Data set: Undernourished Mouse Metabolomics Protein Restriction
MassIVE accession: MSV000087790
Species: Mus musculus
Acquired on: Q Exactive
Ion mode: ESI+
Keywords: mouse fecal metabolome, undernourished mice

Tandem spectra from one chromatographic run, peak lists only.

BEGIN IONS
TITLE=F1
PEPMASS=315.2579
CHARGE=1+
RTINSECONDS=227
69.071 36
81.071 32
93.071 24
97.103 17
102.093 21
111.057 42
121.103 56
139.114 57
203.131 100
259.194 45
END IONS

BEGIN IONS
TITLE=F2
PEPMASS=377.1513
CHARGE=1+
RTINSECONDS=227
57.035 11
69.035 12
71.050 6
81.071 6
86.097 7
172.090 29
177.900 5
216.080 10
243.091 59
377.151 100
END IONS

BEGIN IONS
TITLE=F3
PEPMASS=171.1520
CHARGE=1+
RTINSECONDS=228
55.055 23
72.045 100
83.087 25
89.072 84
89.941 7
100.113 6
111.082 6
130.968 8
148.979 8
171.152 96
END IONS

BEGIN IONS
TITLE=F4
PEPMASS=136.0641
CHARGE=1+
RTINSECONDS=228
59.897 1
91.056 24
94.067 2
118.067 15
119.037 3
119.051 4
136.064 100
END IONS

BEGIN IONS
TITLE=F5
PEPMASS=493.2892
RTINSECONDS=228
84.082 19
91.055 27
100.077 16
112.114 18
119.051 46
120.059 39
155.121 39
251.073 24
265.090 41
493.288 100
END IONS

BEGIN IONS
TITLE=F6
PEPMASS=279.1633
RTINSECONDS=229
57.071 6
92.051 10
108.046 12
120.083 9
124.089 15
149.026 100
156.013 7
201.049 14
204.047 15
219.060 28
END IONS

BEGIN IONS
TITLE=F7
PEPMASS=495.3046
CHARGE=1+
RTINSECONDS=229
84.082 33
98.098 9
100.077 24
112.114 31
113.073 8
155.120 23
213.095 8
225.094 25
253.089 10
495.303 100
END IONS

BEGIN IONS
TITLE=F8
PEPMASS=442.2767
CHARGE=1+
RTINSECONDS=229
72.082 73
100.077 6
107.051 79
149.062 13
205.136 23
206.120 100
220.136 5
277.194 5
425.249 6
442.276 90
END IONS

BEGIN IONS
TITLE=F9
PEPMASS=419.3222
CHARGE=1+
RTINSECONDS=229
57.071 49
71.087 100
72.082 4
85.102 50
86.098 27
127.150 10
149.026 85
173.131 10
201.127 6
219.138 4
END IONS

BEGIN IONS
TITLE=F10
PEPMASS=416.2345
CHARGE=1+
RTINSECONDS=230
81.071 44
84.082 25
99.046 50
102.093 23
115.041 25
123.119 46
159.068 50
202.110 43
216.126 86
416.234 100
END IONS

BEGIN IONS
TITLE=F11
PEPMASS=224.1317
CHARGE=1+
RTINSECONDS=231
58.066 16
60.082 11
79.055 24
91.056 20
93.071 75
95.050 5
119.051 10
121.067 24
165.057 38
224.131 100
END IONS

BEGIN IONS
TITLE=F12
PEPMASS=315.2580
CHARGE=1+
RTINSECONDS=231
69.071 35
79.055 18
81.071 25
93.071 34
95.087 18
97.066 15
121.103 60
139.114 55
203.131 100
259.194 45
END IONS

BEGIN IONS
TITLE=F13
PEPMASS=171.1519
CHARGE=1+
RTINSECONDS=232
55.055 18
69.071 5
72.045 79
83.087 30
89.072 79
89.941 10
111.082 4
130.968 11
148.980 13
171.152 100
END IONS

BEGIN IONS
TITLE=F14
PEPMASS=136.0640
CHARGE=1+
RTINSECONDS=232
91.056 25
94.041 2
94.066 1
118.067 13
119.037 5
119.051 3
136.064 100
END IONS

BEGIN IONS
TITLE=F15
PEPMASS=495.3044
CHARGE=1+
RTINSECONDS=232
58.066 8
84.082 27
98.098 11
100.077 34
112.114 23
155.120 20
213.095 11
225.094 19
253.089 9
495.303 100
END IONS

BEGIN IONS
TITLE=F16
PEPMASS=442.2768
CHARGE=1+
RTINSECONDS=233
72.082 75
100.077 7
107.051 76
112.114 6
149.062 11
205.137 20
206.120 95
220.136 6
276.211 5
442.276 100
END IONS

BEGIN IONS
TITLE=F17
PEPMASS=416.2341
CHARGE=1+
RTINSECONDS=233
81.071 32
84.082 25
99.045 25
102.093 19
115.041 13
123.119 37
145.052 47
202.110 100
216.126 25
416.233 83
END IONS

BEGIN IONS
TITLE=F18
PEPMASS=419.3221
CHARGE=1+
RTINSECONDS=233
57.071 49
71.087 100
85.102 48
86.098 5
91.056 8
121.031 4
127.150 5
149.025 100
167.036 4
173.131 4
END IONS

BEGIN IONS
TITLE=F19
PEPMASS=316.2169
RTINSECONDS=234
69.071 8
81.071 22
84.082 9
93.071 9
102.093 100
121.103 13
123.119 23
203.131 14
204.134 12
316.216 43
END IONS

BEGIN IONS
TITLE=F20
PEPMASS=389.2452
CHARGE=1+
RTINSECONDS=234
60.046 10
86.098 100
87.057 12
136.078 9
164.073 15
173.131 49
182.084 11
189.126 38
201.126 23
314.211 6
END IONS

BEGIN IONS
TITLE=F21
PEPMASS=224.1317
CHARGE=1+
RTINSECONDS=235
58.066 15
60.082 7
79.055 28
91.056 20
93.071 68
95.050 5
119.051 7
121.066 20
165.057 40
224.131 100
END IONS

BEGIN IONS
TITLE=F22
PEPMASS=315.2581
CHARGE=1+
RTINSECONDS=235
69.071 41
81.071 34
93.071 28
95.087 18
97.066 17
97.102 24
121.103 69
139.114 70
203.131 100
259.194 43
END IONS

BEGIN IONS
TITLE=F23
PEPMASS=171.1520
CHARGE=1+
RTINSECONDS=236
55.055 28
71.930 5
72.045 89
83.087 29
89.072 82
89.941 5
111.082 10
130.968 7
148.980 12
171.152 100
END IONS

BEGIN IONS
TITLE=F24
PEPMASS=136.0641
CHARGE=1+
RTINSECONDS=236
60.042 1
91.056 21
94.041 1
118.067 16
119.037 4
119.051 3
136.064 100
END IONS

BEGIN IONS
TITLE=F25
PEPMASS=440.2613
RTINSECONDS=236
72.082 53
91.055 11
107.051 22
119.051 26
147.046 100
203.121 13
204.105 32
206.121 40
294.221 17
440.260 85
END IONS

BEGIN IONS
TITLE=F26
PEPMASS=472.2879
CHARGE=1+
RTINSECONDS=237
70.066 11
72.082 85
100.077 11
107.051 34
137.062 41
205.136 12
206.121 51
207.200 9
236.131 23
472.286 100
END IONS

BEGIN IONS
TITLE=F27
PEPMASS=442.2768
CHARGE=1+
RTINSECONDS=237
72.082 60
84.082 7
107.051 72
112.114 6
149.062 12
205.137 17
206.121 93
220.136 7
425.249 7
442.276 100
END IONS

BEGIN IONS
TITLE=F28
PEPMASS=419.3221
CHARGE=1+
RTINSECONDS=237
57.071 50
71.087 100
81.071 3
85.102 55
86.098 4
127.150 5
149.026 86
152.934 3
212.845 4
388.339 3
END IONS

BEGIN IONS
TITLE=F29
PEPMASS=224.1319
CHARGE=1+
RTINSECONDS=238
58.066 15
60.082 9
79.055 28
91.056 22
93.071 76
95.050 7
119.051 10
121.067 28
165.057 38
224.131 100
END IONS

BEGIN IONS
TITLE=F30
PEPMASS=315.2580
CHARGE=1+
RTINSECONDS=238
69.071 33
79.055 18
81.071 32
93.071 21
95.087 17
97.103 24
121.103 52
139.114 59
203.131 100
259.194 37
END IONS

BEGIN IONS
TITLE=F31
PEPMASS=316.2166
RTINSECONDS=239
62.061 8
81.071 18
84.082 8
95.087 8
102.093 100
121.103 11
123.119 23
203.131 17
204.134 9
316.217 53
END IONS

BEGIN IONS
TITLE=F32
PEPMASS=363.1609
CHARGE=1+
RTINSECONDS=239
60.045 22
81.071 10
96.082 10
124.078 10
134.062 10
152.073 100
166.088 38
194.084 74
345.150 14
363.159 19
END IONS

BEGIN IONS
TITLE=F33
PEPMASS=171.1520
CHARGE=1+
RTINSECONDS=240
55.055 27
69.071 8
72.045 100
83.087 37
89.072 87
111.082 15
125.098 13
130.969 11
148.979 11
171.152 88
END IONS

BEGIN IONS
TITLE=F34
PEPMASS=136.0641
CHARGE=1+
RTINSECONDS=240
91.056 21
94.041 1
94.066 3
108.046 1
118.067 14
119.037 4
119.051 2
136.064 100
END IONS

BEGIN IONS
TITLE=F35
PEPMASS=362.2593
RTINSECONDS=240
60.045 100
70.066 14
81.071 29
84.082 5
86.097 7
99.082 29
232.158 15
291.198 7
309.209 10
362.259 33
END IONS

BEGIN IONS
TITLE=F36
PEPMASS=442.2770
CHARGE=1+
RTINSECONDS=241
72.082 69
107.051 75
112.114 6
149.062 10
205.136 20
206.121 100
220.136 6
277.196 6
425.248 6
442.276 88
END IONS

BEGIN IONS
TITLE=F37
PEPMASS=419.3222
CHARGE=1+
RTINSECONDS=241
52.031 2
57.071 65
67.055 2
71.087 100
85.102 59
121.030 3
127.150 9
130.168 2
149.026 93
END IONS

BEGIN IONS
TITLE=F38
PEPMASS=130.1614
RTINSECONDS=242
57.071 7
74.025 14
74.097 8
78.000 4
84.046 5
84.082 5
85.066 3
87.005 11
88.113 56
130.161 100
END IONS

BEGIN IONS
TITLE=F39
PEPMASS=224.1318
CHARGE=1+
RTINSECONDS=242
58.066 17
60.082 10
79.055 24
91.056 19
93.071 66
95.051 5
119.051 6
121.067 19
165.057 37
224.131 100
END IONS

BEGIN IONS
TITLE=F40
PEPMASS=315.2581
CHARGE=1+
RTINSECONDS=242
69.071 30
81.071 28
93.071 29
95.087 14
97.066 17
97.103 19
121.103 57
139.114 63
203.131 100
259.193 39
END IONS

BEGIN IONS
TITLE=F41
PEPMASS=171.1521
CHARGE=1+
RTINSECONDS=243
55.055 28
69.071 9
72.045 98
83.087 31
89.072 93
93.071 11
111.082 18
125.098 13
148.980 15
171.152 100
END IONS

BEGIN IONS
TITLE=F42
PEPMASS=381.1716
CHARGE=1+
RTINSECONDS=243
55.055 30
79.055 13
83.087 15
97.102 24
121.041 19
139.052 10
327.138 16
345.149 34
363.160 52
381.171 100
END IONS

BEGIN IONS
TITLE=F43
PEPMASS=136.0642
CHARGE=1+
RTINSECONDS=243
60.933 1
78.031 1
91.056 21
94.041 1
94.066 2
118.067 14
119.037 5
119.051 2
136.064 100
END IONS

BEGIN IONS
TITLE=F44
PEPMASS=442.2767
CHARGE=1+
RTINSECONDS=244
72.082 71
84.082 10
100.077 8
107.051 78
112.114 6
149.062 12
205.136 19
206.120 100
425.247 6
442.276 98
END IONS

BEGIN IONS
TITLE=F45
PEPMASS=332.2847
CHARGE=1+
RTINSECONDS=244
69.071 19
81.071 21
86.098 69
93.071 18
121.103 38
139.113 39
173.131 100
201.126 27
203.130 58
259.194 67
END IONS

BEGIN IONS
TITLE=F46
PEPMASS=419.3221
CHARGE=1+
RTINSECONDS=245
57.071 52
71.087 100
85.102 48
121.030 5
127.150 6
149.025 82
227.050 3
END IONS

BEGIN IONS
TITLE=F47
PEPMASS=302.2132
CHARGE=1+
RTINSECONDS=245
55.055 7
72.082 87
86.098 100
132.104 20
143.120 73
165.952 4
167.006 4
171.115 51
203.142 13
END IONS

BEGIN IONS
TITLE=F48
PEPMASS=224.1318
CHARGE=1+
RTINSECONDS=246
58.066 16
60.082 10
79.055 28
91.055 23
93.071 71
119.051 6
121.067 22
155.977 6
165.057 38
224.131 100
END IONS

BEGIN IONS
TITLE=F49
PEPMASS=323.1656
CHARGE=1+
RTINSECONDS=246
81.071 3
96.082 9
106.067 2
124.078 37
136.078 54
164.073 100
182.084 86
END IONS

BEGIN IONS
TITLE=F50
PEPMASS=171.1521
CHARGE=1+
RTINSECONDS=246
55.055 25
72.045 100
83.087 36
89.072 83
93.071 11
107.087 11
111.082 26
125.098 15
148.979 10
171.152 88
END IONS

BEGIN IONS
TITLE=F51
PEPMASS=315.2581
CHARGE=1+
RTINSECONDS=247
69.071 32
79.055 18
81.071 27
93.071 28
95.087 18
97.103 15
121.103 50
139.114 54
203.131 100
259.194 47
END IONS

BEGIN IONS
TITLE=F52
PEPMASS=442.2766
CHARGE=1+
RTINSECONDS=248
70.066 8
72.082 73
84.082 11
102.093 10
107.051 85
123.118 8
149.062 13
205.136 23
206.120 100
442.276 90
END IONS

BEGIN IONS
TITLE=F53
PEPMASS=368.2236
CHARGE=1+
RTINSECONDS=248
96.082 2
124.078 24
136.078 34
164.073 87
182.084 100
305.155 2
323.164 5
END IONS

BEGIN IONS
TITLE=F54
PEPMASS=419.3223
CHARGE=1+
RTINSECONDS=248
57.071 55
70.066 5
71.087 100
85.102 60
127.150 8
149.025 87
166.090 4
293.177 3
372.685 3
414.650 3
END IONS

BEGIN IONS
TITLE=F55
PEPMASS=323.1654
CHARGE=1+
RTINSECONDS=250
81.071 2
96.082 7
124.078 33
136.078 52
164.073 100
182.084 89
END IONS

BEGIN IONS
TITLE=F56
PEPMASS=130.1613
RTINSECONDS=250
57.071 7
74.025 15
74.097 9
84.046 5
84.082 6
86.098 2
87.005 6
88.113 59
113.965 3
130.161 100
END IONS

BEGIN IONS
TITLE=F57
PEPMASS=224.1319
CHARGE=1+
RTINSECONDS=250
58.066 15
60.082 10
79.055 25
91.056 25
93.071 75
95.050 6
119.051 10
121.066 24
165.057 38
224.131 100
END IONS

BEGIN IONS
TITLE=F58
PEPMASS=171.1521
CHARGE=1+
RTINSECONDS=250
55.055 30
72.046 99
83.087 40
89.072 94
89.941 9
93.072 9
111.082 28
125.098 21
148.979 11
171.152 100
END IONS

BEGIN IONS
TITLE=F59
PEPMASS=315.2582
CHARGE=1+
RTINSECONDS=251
69.071 24
81.071 29
93.071 28
95.087 14
97.066 15
97.103 16
121.103 50
139.114 47
203.131 100
259.194 42
END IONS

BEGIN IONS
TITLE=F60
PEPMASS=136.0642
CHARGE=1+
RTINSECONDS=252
66.978 1
72.984 1
90.031 1
91.056 23
94.067 2
118.067 14
119.037 3
119.051 3
136.064 100
END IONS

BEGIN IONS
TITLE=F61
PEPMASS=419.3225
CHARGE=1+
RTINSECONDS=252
57.071 52
71.087 100
85.102 49
86.097 3
92.022 3
121.030 4
127.151 6
149.025 91
319.345 3
389.383 4
END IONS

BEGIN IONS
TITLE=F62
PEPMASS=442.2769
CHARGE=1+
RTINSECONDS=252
72.082 53
100.077 4
107.051 100
149.062 7
205.136 12
206.120 64
276.213 5
277.195 5
425.249 5
442.276 71
END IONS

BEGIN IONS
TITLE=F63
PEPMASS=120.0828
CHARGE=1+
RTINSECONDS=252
79.924 2
91.056 4
93.071 11
103.056 36
120.083 100
END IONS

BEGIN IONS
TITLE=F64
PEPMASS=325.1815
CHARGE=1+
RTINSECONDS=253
55.055 27
83.087 57
126.093 100
136.078 57
137.062 7
164.073 65
165.056 7
182.084 52
183.068 5
200.094 7
END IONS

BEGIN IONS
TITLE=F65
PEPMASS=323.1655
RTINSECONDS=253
55.055 7
81.071 9
109.066 5
124.077 35
125.098 4
136.078 51
164.073 100
182.084 85
261.188 4
290.748 4
END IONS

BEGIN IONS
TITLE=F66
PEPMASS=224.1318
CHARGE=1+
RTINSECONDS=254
58.066 15
60.082 11
71.050 14
79.055 23
91.056 20
93.071 70
121.067 23
126.024 19
165.057 39
224.131 100
END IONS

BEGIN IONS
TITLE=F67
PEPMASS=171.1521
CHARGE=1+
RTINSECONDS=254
55.055 33
69.071 12
72.045 100
83.087 46
89.072 94
89.941 9
111.082 27
125.098 18
148.979 9
171.152 91
END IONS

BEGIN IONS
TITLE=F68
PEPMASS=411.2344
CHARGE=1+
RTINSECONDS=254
107.051 35
108.082 20
120.082 9
138.093 92
168.104 27
180.105 100
214.126 6
274.148 73
305.191 5
END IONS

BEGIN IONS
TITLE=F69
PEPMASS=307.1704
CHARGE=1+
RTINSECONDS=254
124.078 8
126.093 5
136.078 51
138.093 47
152.073 17
164.073 100
170.083 6
182.084 25
289.159 5
307.170 6
END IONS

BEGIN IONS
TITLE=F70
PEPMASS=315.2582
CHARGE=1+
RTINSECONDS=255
69.071 37
81.071 40
93.071 25
95.087 16
97.066 14
97.103 15
121.103 51
139.114 58
203.131 100
259.195 43
END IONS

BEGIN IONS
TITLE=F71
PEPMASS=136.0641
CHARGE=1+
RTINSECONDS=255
91.056 19
118.067 13
119.037 4
119.051 4
136.064 100
END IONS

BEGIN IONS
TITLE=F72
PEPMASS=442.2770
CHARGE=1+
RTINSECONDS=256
72.082 75
100.077 6
107.051 90
112.114 5
149.062 9
205.137 18
206.121 95
276.210 6
425.252 7
442.276 100
END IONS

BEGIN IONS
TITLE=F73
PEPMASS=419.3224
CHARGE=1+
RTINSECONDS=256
57.071 52
65.890 3
71.087 100
72.073 3
85.102 60
149.026 93
271.330 3
355.800 3
END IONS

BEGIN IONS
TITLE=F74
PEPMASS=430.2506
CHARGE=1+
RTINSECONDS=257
81.071 33
84.082 24
87.045 12
99.046 37
102.093 22
115.041 30
123.119 32
159.068 46
216.126 100
430.250 57
END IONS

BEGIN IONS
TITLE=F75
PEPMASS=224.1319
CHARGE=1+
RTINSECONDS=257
58.066 17
60.082 9
79.055 25
91.055 21
93.071 71
95.050 7
119.051 7
121.067 26
165.057 36
224.131 100
END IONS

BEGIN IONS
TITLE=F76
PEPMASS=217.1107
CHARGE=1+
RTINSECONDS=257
55.055 31
83.050 58
89.061 17
101.061 24
111.046 100
129.056 14
155.073 92
173.083 94
199.100 8
217.110 79
END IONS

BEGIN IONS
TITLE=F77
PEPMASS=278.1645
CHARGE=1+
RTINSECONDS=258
81.071 20
91.056 24
97.066 21
105.071 18
115.077 19
125.098 21
133.103 22
197.120 80
215.131 100
225.115 28
END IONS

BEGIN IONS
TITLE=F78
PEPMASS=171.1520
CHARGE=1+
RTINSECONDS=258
55.055 30
72.046 100
83.087 42
89.072 97
93.071 8
100.114 9
111.082 20
125.098 8
148.979 8
171.152 91
END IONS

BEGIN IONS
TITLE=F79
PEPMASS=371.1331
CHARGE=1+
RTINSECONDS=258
106.067 9
148.078 24
166.089 100
273.164 4
291.174 13
END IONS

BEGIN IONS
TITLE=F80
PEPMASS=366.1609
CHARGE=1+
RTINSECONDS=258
55.019 4
86.098 5
93.071 5
114.142 3
121.067 38
123.046 100
149.062 67
151.074 3
167.073 11
243.204 3
END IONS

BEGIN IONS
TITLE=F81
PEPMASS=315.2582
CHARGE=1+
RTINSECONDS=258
55.055 16
69.071 36
81.071 29
93.071 36
95.087 16
97.066 16
121.103 57
139.114 63
203.131 100
259.194 38
END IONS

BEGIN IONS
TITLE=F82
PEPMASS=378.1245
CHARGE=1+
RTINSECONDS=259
130.067 55
144.083 13
145.078 15
146.062 60
163.041 19
170.062 36
174.057 71
181.052 14
188.073 100
205.100 36
END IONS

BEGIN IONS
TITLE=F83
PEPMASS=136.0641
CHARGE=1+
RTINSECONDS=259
52.985 1
91.056 23
94.042 2
94.067 2
118.067 14
119.037 5
119.051 3
136.064 100
END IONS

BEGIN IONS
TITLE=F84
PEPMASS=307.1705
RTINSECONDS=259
124.078 30
126.093 6
136.078 53
138.093 47
152.073 16
164.073 100
166.089 14
182.084 31
184.100 7
289.158 6
END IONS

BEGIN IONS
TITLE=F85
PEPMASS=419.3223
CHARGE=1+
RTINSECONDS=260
57.071 61
71.087 100
85.102 59
103.077 3
121.030 6
127.150 8
149.026 88
211.004 3
215.145 4
277.157 3
END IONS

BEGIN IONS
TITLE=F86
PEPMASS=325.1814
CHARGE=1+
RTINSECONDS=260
55.055 8
83.087 11
126.093 7
136.078 62
163.042 2
164.073 100
182.084 72
END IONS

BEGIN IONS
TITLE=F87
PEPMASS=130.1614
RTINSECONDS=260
57.071 7
74.025 13
74.097 8
84.046 4
84.082 7
85.066 3
86.098 2
87.005 10
88.113 60
130.161 100
END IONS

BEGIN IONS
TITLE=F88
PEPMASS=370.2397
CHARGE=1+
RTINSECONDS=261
55.055 3
83.087 5
93.071 2
126.094 5
136.078 43
148.077 2
164.073 99
166.089 19
182.084 100
215.095 2
END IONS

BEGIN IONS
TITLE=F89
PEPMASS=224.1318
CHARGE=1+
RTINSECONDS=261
58.066 11
60.082 9
79.055 21
91.056 20
93.071 66
95.051 5
119.051 7
121.067 23
165.057 35
224.131 100
END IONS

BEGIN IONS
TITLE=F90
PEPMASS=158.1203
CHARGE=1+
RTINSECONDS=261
55.935 20
56.051 56
69.071 23
70.066 11
72.938 8
86.098 50
102.056 27
112.114 100
128.953 15
158.120 18
END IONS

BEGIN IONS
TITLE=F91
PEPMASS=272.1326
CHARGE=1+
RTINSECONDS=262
111.046 26
150.093 7
167.109 10
196.115 10
197.087 6
198.094 13
212.110 19
226.126 5
255.127 10
272.132 100
END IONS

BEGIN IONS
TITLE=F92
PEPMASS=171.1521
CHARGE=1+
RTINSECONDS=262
55.055 22
69.071 6
72.046 100
83.087 38
89.072 78
89.941 11
111.082 9
125.098 10
148.979 13
171.152 83
END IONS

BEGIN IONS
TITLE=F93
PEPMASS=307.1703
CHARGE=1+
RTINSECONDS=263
96.082 14
124.077 55
126.093 6
136.078 54
138.093 48
152.073 10
164.073 100
166.089 24
182.084 34
184.099 14
END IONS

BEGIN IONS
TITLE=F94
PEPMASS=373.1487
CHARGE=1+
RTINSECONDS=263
55.055 8
83.087 13
108.082 77
122.098 3
126.093 10
150.094 43
166.088 3
168.104 100
275.179 13
293.190 47
END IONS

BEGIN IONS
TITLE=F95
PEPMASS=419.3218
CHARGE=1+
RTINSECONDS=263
57.071 49
71.087 100
85.102 55
119.897 3
127.150 5
141.839 3
149.026 88
167.037 3
248.832 3
333.213 3
END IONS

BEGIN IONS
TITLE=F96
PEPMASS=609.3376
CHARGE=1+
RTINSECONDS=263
70.066 11
164.073 12
211.126 13
212.133 10
271.148 11
285.163 39
343.170 48
344.177 100
468.254 13
609.336 72
END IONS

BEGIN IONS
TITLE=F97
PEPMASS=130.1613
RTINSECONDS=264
57.071 7
74.025 14
74.097 8
84.046 5
84.082 8
85.066 3
87.005 8
88.113 61
113.965 2
130.161 100
END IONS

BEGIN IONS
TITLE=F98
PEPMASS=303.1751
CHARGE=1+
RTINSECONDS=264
79.055 3
96.082 8
110.098 2
120.083 8
121.090 7
124.078 31
138.093 11
162.094 3
180.104 100
303.174 4
END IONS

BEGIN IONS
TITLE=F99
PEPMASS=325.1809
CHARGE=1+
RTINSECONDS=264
56.051 23
61.012 12
81.071 11
83.087 15
104.054 28
133.034 18
136.078 81
150.061 37
164.073 100
182.084 90
END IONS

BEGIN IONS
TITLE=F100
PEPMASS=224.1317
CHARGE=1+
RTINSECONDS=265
58.066 14
60.082 9
79.055 26
91.055 21
93.071 73
95.050 6
119.051 9
121.067 20
165.057 36
224.131 100
END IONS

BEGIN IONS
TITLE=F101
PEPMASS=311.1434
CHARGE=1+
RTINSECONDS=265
67.075 4
107.051 35
130.067 100
144.083 6
146.062 5
170.060 4
188.073 9
206.100 9
234.095 18
294.116 57
END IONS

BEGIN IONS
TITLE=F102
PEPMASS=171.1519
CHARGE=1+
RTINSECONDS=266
55.055 20
72.045 100
83.087 25
89.072 85
89.941 7
100.113 7
111.082 12
125.098 5
148.979 7
171.152 82
END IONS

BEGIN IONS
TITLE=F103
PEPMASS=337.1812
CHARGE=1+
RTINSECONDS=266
86.098 3
96.082 4
122.062 2
124.077 14
136.078 59
164.073 100
182.084 87
END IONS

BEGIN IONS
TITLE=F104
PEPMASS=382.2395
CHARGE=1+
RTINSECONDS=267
79.055 3
96.082 3
124.078 9
136.078 40
164.073 91
180.105 6
182.084 100
198.773 2
END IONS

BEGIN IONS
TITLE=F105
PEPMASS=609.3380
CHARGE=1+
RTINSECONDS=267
136.078 13
164.073 15
211.126 15
212.134 12
225.141 17
271.148 8
285.163 42
343.170 61
344.178 100
609.337 73
END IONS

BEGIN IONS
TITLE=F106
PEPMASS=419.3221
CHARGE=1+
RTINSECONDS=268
53.003 4
57.071 50
71.087 100
85.102 54
86.097 3
127.150 6
149.026 92
167.003 4
222.863 3
324.946 4
END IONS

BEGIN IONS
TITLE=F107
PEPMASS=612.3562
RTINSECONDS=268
70.066 22
83.087 24
98.061 49
124.078 22
166.089 54
180.105 25
285.163 21
345.186 100
346.189 46
612.356 83
END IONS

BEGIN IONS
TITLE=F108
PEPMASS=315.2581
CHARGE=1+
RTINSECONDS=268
55.055 20
69.071 35
81.071 38
93.071 36
95.087 19
97.066 17
121.103 52
139.114 67
203.131 100
259.194 47
END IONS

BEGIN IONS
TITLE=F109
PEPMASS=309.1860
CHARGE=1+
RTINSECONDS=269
55.055 60
81.071 8
83.087 95
126.093 100
138.094 19
147.046 21
166.089 50
184.100 17
291.174 72
309.185 10
END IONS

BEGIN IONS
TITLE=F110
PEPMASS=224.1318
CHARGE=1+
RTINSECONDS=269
58.066 16
60.082 10
73.066 9
79.055 23
91.056 20
93.071 78
121.067 25
126.024 11
165.057 48
224.131 100
END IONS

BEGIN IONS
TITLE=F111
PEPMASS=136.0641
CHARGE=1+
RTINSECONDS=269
91.056 20
94.130 1
98.897 1
118.067 13
119.037 7
119.051 2
136.064 100
END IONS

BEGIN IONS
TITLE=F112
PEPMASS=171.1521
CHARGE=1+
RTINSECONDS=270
55.055 26
72.045 100
83.087 38
84.046 7
89.072 100
89.941 8
100.114 8
111.082 12
148.979 12
171.152 95
END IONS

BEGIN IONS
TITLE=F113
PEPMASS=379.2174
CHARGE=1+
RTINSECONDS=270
81.071 16
97.066 19
119.087 16
121.067 100
123.082 20
143.088 18
147.119 18
307.171 17
343.198 17
379.217 94
END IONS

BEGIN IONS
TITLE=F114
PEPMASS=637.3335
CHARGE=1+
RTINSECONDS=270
136.078 14
180.105 8
211.126 13
271.149 23
284.158 9
285.164 24
343.170 35
344.178 100
469.263 9
637.331 59
END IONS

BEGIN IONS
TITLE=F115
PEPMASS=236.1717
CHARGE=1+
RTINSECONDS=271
56.051 31
86.098 21
104.072 100
105.074 14
107.051 7
108.054 8
133.106 9
135.086 10
171.122 12
236.170 44
END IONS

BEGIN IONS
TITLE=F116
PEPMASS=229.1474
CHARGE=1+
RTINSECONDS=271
81.071 47
91.056 21
105.071 26
119.087 28
123.118 18
147.119 71
157.104 19
165.130 31
175.115 24
229.147 100
END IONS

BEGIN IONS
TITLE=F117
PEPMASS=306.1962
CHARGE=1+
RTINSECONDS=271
55.055 7
81.071 6
83.087 12
120.083 8
122.093 6
138.093 11
157.092 6
180.104 71
181.108 100
253.147 9
END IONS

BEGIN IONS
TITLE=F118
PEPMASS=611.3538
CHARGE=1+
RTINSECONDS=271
55.055 18
70.066 21
83.087 22
98.061 34
124.078 22
126.023 22
166.089 29
285.164 28
345.186 97
611.353 100
END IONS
